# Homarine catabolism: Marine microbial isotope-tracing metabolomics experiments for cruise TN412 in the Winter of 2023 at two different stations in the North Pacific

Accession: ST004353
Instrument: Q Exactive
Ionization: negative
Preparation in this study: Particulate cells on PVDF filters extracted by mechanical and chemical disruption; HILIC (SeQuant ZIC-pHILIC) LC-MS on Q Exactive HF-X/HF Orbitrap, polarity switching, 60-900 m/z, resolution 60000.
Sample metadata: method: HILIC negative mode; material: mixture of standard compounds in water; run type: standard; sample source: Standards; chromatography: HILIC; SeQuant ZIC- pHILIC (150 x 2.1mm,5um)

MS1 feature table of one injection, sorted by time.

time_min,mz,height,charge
18.54,66.009,5.3e5,-
18.54,131.035,5.1e5,-
18.54,134.035,4.9e5,-
18.54,121.051,4.7e5,-
18.54,81.045,4.4e5,-
18.54,95.024,3.7e5,-
18.54,107.024,3.7e5,-
18.54,150.066,3.3e5,-
18.54,157.051,3.3e5,-
18.54,171.067,3.3e5,1
18.54,108.019,3.1e5,-
18.54,175.062,2.8e5,-
18.54,147.067,2.5e5,-
18.54,121.040,2.5e5,-
18.54,93.008,2.4e5,-
18.54,149.046,2.2e5,-
18.54,186.078,2.1e5,-
18.54,67.029,2.1e5,-
18.54,116.024,2.0e5,-
18.54,125.035,2.0e5,-
18.54,187.062,1.9e5,-
18.54,144.056,1.9e5,-
18.54,119.024,1.8e5,-
18.54,69.008,1.8e5,-
18.54,99.019,1.7e5,-
18.54,161.046,1.6e5,-
18.54,152.046,1.5e5,-
18.54,134.071,1.4e5,-
18.54,202.073,1.4e5,-
18.54,173.046,1.4e5,-
18.54,173.083,1.3e5,-
18.54,84.019,1.2e5,-
18.54,166.062,1.2e5,-
18.54,164.046,1.1e5,-
18.54,104.024,1.1e5,-
18.54,120.019,1.1e5,-
18.54,123.019,1.1e5,-
18.54,183.067,9.3e4,-
18.54,114.019,9.2e4,-
18.54,184.062,9.1e4,-
18.54,201.078,8.8e4,-
18.54,94.004,8.5e4,-
18.54,127.050,8.4e4,-
18.54,193.073,8.1e4,-
18.54,138.030,8.1e4,-
18.54,137.046,7.8e4,-
18.54,179.057,7.7e4,-
18.54,112.039,7.6e4,-
18.54,76.003,7.4e4,-
18.54,200.094,7.3e4,-
18.54,109.941,7.2e4,-
18.54,147.030,7.0e4,-
18.54,159.030,6.6e4,-
18.54,164.082,6.5e4,-
18.54,204.089,6.4e4,-
18.54,110.024,6.1e4,-
18.56,82.029,5.4e5,-
18.56,82.040,4.8e5,-
18.56,110.035,3.7e5,-
18.56,65.997,3.5e5,-
18.56,124.051,3.1e5,-
18.56,86.024,2.8e5,-
18.56,111.055,2.7e5,-
18.56,138.066,2.5e5,-
18.56,98.024,2.2e5,-
18.56,111.019,1.8e5,-
18.56,140.046,1.4e5,-
18.56,113.035,1.3e5,-
18.56,96.056,1.2e5,-
18.56,96.008,1.2e5,-
18.56,79.029,8.9e4,-
18.56,165.077,8.0e4,-
18.56,94.040,6.7e4,-
18.56,84.008,6.4e4,-
18.56,93.045,6.0e4,-
18.57,135.055,1.3e5,-
18.57,94.029,1.1e5,-
18.57,143.035,7.0e4,-
18.59,119.060,1.1e5,-
18.59,61.027,6.9e4,-
18.62,206.952,2.7e5,-
18.62,193.973,5.9e4,-
18.62,184.937,5.6e4,-
18.64,192.972,1.5e5,-
18.64,228.089,8.5e4,-
18.64,158.072,6.8e4,-
18.64,203.093,6.2e4,-
18.65,61.002,1.9e5,-
18.65,137.940,1.8e5,-
18.65,137.035,1.4e5,-
18.65,166.952,6.7e4,-
18.65,85.040,5.8e4,-
18.67,190.974,3.4e5,-
18.67,210.078,7.4e4,-
18.67,117.020,6.8e4,-
18.67,243.100,6.2e4,-
18.67,250.922,5.7e4,-
18.68,118.040,3.7e5,-
18.68,133.051,3.6e5,-
18.68,76.987,1.2e5,-
18.68,161.083,9.6e4,-
18.68,174.067,8.7e4,-
18.68,115.029,8.4e4,-
18.68,151.062,7.9e4,-
18.68,107.037,7.3e4,-
18.68,169.051,5.6e4,-
18.70,100.039,7.6e4,-
18.70,135.067,6.6e4,-
18.84,214.081,1.0e5,-
18.87,61.027,7.8e4,-
18.90,94.979,5.5e5,-
18.91,61.036,6.4e4,-
19.04,61.017,1.7e5,-
19.05,132.056,4.2e5,1
19.05,134.035,1.9e5,-
19.05,93.008,1.1e5,-
19.07,91.029,5.5e5,-
19.07,68.013,4.0e5,-
19.07,65.013,3.7e5,-
19.07,92.024,2.8e5,-
19.07,120.056,2.8e5,-
19.07,136.051,2.7e5,-
19.07,122.035,2.7e5,-
19.07,145.051,2.5e5,-
19.07,105.045,2.5e5,-
19.07,148.051,2.4e5,-
19.07,82.029,2.4e5,-
19.07,121.051,2.0e5,-
19.07,163.062,2.0e5,-
19.07,81.045,2.0e5,-
19.07,78.958,1.9e5,-
19.07,66.008,1.8e5,-
19.07,95.024,1.8e5,-
19.07,131.035,1.7e5,-
19.07,130.040,1.6e5,-
19.07,133.051,1.6e5,-
19.07,150.066,1.5e5,-
19.07,157.051,1.4e5,-
19.07,123.055,1.4e5,-
19.07,171.067,1.3e5,-
19.07,107.024,1.3e5,-
19.07,121.040,1.3e5,-
19.07,110.035,1.3e5,-
19.07,175.062,1.3e5,-
19.07,65.997,1.3e5,-
19.07,111.055,1.2e5,-
19.07,162.067,1.0e5,-
19.07,189.078,1.0e5,-
19.07,149.046,8.2e4,-
19.07,146.071,7.6e4,-
19.07,133.040,7.5e4,-
19.07,96.056,7.1e4,-
19.07,187.062,7.0e4,-
19.07,152.046,7.0e4,-
19.07,68.995,5.9e4,-
19.07,113.035,5.7e4,-
19.07,164.046,5.7e4,-
19.08,138.931,1.7e5,-
19.08,138.066,8.8e4,-
19.08,167.927,7.5e4,-
19.08,61.027,5.6e4,-
19.10,146.920,5.5e4,-
19.11,158.925,5.3e5,-
19.11,61.001,2.4e5,-
19.11,213.074,1.4e5,-
19.11,318.852,7.0e4,-
19.13,260.861,9.5e4,-
19.15,204.911,5.7e4,-
19.18,61.987,5.8e5,-
19.18,141.001,8.7e4,-
19.30,61.017,3.3e5,-
19.32,61.017,2.0e5,-
19.35,264.413,6.6e4,-
19.39,132.056,4.0e5,-
19.39,163.062,1.9e5,-
19.39,61.002,1.8e5,-
19.39,122.035,1.7e5,-
19.39,107.043,1.6e5,-
19.39,110.035,1.5e5,-
19.39,66.009,1.4e5,-
19.39,121.040,1.2e5,-
19.39,147.067,1.1e5,-
19.39,108.019,9.2e4,-
19.39,67.029,7.2e4,-
19.46,61.017,3.1e5,-
19.47,148.051,2.3e5,-
19.47,66.008,2.0e5,-
19.47,69.008,9.2e4,-
19.47,152.046,7.1e4,-
19.47,98.035,6.4e4,-
19.47,172.062,6.3e4,-
19.47,113.035,5.7e4,-
19.52,61.027,7.3e4,-
19.59,61.987,6.0e5,-
19.61,256.947,6.4e4,-
19.63,90.009,1.1e5,-
19.63,251.423,5.7e4,-
19.67,116.927,5.6e5,-
19.69,61.001,2.0e5,-
19.69,101.023,1.7e5,-
19.80,121.028,1.3e5,-
19.86,94.979,5.4e5,-
19.86,156.942,5.5e4,-
19.87,107.036,3.7e5,-
19.92,61.001,2.5e5,-
19.92,172.976,8.6e4,-
19.94,61.017,3.0e5,-
19.98,184.937,5.8e4,-
20.01,117.019,8.7e4,-
20.04,61.115,1.8e5,-
20.04,66.017,6.2e4,-
20.04,347.882,5.5e4,-
20.06,61.017,1.9e5,-
20.07,93.008,4.4e5,-
20.09,140.046,2.2e5,-
20.09,94.040,1.3e5,-
20.09,129.030,7.5e4,-
20.09,127.014,6.3e4,-
20.09,153.066,5.7e4,-
20.12,61.001,4.6e5,-
20.14,111.055,4.2e5,-
20.14,244.084,7.3e4,-
20.14,61.004,6.4e4,-
20.14,83.032,5.7e4,-
20.15,121.028,1.1e5,-
20.20,73.016,3.0e5,-
20.20,150.030,2.3e5,-
20.20,108.039,1.9e5,-
20.20,156.056,1.4e5,-
20.20,117.045,1.4e5,-
20.20,176.057,1.3e5,-
20.20,158.072,1.1e5,-
20.20,232.084,9.5e4,-
20.20,165.041,9.1e4,-
20.20,153.030,8.7e4,-
20.20,108.044,8.4e4,-
20.20,242.105,8.2e4,-
20.20,182.047,7.4e4,-
20.20,197.083,6.4e4,-
20.20,269.116,6.3e4,-
20.20,124.059,5.8e4,-
20.20,174.030,5.7e4,-
20.21,126.030,1.3e5,-
20.21,159.030,1.3e5,-
20.21,69.016,7.8e4,-
20.21,124.014,5.9e4,-
20.24,147.067,5.3e5,-
20.24,184.062,1.9e5,-
20.24,119.060,1.9e5,-
20.24,151.062,1.7e5,-
20.24,158.046,1.6e5,-
20.24,191.093,1.5e5,-
20.24,199.062,1.3e5,-
20.24,158.035,1.2e5,-
20.24,203.057,1.2e5,-
20.24,199.073,9.6e4,-
20.24,167.057,9.2e4,-
20.24,211.073,8.8e4,-
20.24,194.057,8.1e4,-
20.24,61.027,8.0e4,-
20.24,116.034,7.9e4,-
20.24,220.084,7.3e4,-
20.24,237.089,6.8e4,-
20.24,181.073,6.7e4,-
20.24,240.089,6.3e4,-
20.24,188.082,6.2e4,-
20.24,215.094,6.2e4,-
20.24,187.073,5.5e4,-
20.24,282.111,5.5e4,-
20.26,171.067,5.6e5,1
20.26,149.046,4.4e5,-
20.26,189.078,4.1e5,-
20.26,160.051,3.7e5,-
20.26,177.078,3.7e5,-
20.26,138.066,3.7e5,-
20.26,89.013,3.6e5,-
20.26,137.035,3.6e5,-
20.26,144.056,3.5e5,-
20.26,133.040,3.5e5,-
20.26,119.024,3.5e5,-
20.26,187.062,3.5e5,1
20.26,186.078,3.4e5,-
20.26,96.056,2.7e5,-
20.26,108.056,2.6e5,-
20.26,139.050,2.5e5,-
20.26,166.061,2.5e5,-
20.26,202.073,2.5e5,-
20.26,198.078,2.4e5,-
20.26,216.089,2.1e5,-
20.26,117.020,1.9e5,-
20.26,201.078,1.9e5,-
20.26,165.077,1.7e5,-
20.26,151.050,1.6e5,-
20.26,115.029,1.5e5,-
20.26,188.057,1.5e5,-
20.26,228.089,1.5e5,-
20.26,185.083,1.4e5,-
20.26,204.089,1.3e5,-
20.26,162.078,1.2e5,-
20.26,143.035,1.2e5,-
20.26,176.082,1.0e5,-
20.26,169.051,1.0e5,-
20.26,97.003,9.5e4,-
20.26,92.013,9.2e4,-
20.26,215.068,7.7e4,-
20.26,246.100,7.2e4,-
20.26,227.105,7.2e4,-
20.26,109.003,6.6e4,-
20.26,180.041,6.2e4,-
20.26,167.046,6.2e4,-
20.26,153.066,5.8e4,-
20.27,159.067,6.1e5,-
20.27,116.024,3.7e5,-
20.27,161.046,3.5e5,-
20.27,146.071,3.3e5,-
20.27,164.046,3.0e5,-
20.27,146.035,2.9e5,-
20.27,123.019,2.6e5,-
20.27,135.055,2.3e5,-
20.27,173.083,2.2e5,-
20.27,174.067,1.9e5,-
20.27,137.046,1.6e5,-
20.27,142.040,1.5e5,-
20.27,210.059,1.1e5,-
20.27,95.060,1.1e5,-
20.27,162.030,9.8e4,-
20.27,123.030,9.3e4,-
20.27,190.062,9.2e4,-
20.27,188.094,8.5e4,-
20.27,93.028,7.9e4,-
20.27,115.050,7.5e4,-
20.27,218.105,6.5e4,-
20.29,97.040,5.3e5,-
20.29,69.008,4.8e5,-
20.29,111.019,4.0e5,-
20.29,99.019,4.0e5,-
20.29,152.046,3.7e5,-
20.29,140.046,3.3e5,-
20.29,134.071,2.9e5,-
20.29,98.035,2.7e5,-
20.29,94.004,2.2e5,-
20.29,205.073,1.6e5,-
20.29,107.037,1.6e5,-
20.29,112.039,1.6e5,-
20.29,203.093,1.4e5,-
20.29,207.088,1.2e5,-
20.29,100.003,1.1e5,-
20.29,182.056,9.0e4,-
20.29,112.051,8.9e4,-
20.29,96.032,8.4e4,-
20.29,243.100,8.1e4,-
20.29,96.044,8.0e4,-
20.29,168.041,8.0e4,-
20.29,192.077,7.9e4,-
20.29,189.041,7.8e4,-
20.29,168.077,7.6e4,-
20.29,103.029,7.3e4,-
20.29,64.018,7.1e4,-
20.29,80.024,7.0e4,-
20.29,206.068,7.0e4,-
20.29,128.034,6.7e4,-
20.29,164.057,6.2e4,-
20.31,166.952,6.6e4,-
20.31,238.892,5.5e4,-
20.32,84.008,1.3e5,-
20.32,84.044,8.7e4,-
20.32,66.017,8.0e4,-
20.32,118.004,7.9e4,-
20.32,85.003,7.8e4,-
20.32,170.047,7.7e4,-
20.32,134.054,6.1e4,-
20.34,133.059,1.6e5,-
20.34,61.998,1.4e5,-
20.34,155.035,9.5e4,-
20.34,146.046,9.3e4,-
20.34,116.034,7.3e4,-
20.34,148.070,6.9e4,-
20.34,224.094,6.2e4,-
20.35,147.030,1.4e5,-
20.35,164.082,1.4e5,-
20.35,183.067,1.3e5,-
20.35,200.094,1.2e5,-
20.35,122.071,1.0e5,-
20.35,241.084,8.3e4,-
20.35,174.042,6.2e4,-
20.35,158.055,5.8e4,-
20.37,104.024,2.0e5,-
20.37,79.029,2.0e5,-
20.37,179.057,1.8e5,-
20.37,193.073,1.7e5,-
20.37,154.061,1.4e5,-
20.37,177.041,1.2e5,-
20.37,119.035,1.1e5,-
20.37,218.068,9.2e4,-
20.37,230.068,9.0e4,-
20.37,85.040,8.9e4,-
20.37,141.066,8.8e4,-
20.37,217.073,8.7e4,-
20.37,125.071,8.6e4,-
20.37,99.055,8.3e4,-
